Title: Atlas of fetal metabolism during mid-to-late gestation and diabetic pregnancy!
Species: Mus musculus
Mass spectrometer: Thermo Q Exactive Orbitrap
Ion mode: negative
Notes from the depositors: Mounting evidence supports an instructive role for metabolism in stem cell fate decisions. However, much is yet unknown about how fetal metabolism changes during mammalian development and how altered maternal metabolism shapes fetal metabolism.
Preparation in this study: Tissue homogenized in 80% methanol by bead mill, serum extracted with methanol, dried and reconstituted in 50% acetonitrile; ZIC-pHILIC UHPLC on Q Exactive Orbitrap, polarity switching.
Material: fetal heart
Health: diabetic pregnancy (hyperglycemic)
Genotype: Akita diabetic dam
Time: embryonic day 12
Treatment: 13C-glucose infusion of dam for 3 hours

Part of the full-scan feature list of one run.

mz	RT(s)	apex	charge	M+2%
723.9146	582	9.5e4	1	-
500.9713	582	7.9e4	-	-
197.0196	582	5.8e4	-	-
701.9414	582	5.0e4	-	-
645.9213	582	4.5e4	-	-
390.9541	582	4.4e4	-	-
371.9458	582	4.4e4	-	-
505.9485	582	4.3e4	-	-
203.0188	582	3.9e4	-	-
228.9962	582	3.7e4	-	-
545.9674	582	3.7e4	-	-
570.9626	582	3.6e4	-	-
739.8896	582	3.2e4	-	-
95.0237	582	3.2e4	-	-
663.8933	582	2.9e4	-	-
745.8946	582	2.6e4	-	-
135.0330	582	2.4e4	-	-
153.9970	582	2.3e4	-	-
519.1896	582	1.3e4	-	-
625.9346	586	1.5e5	1	19
543.9339	586	1.2e5	-	-
536.0682	586	1.1e5	-	-
264.4730	586	9.2e4	-	-
516.9720	586	8.8e4	2	-
201.9808	586	8.6e4	-	-
641.9120	586	6.7e4	-	-
252.4903	586	6.5e4	-	-
511.0041	586	6.3e4	-	-
565.9600	586	6.3e4	-	-
134.0460	586	6.2e4	-	-
647.9168	586	5.6e4	-	-
176.0190	586	4.8e4	-	-
94.9916	586	4.7e4	-	-
460.0269	586	4.6e4	-	-
576.9493	586	4.5e4	-	-
135.0117	586	4.2e4	-	-
126.0020	586	3.8e4	-	-
524.9609	586	3.8e4	-	-
312.4638	586	3.2e4	-	-
583.9648	586	3.2e4	-	-
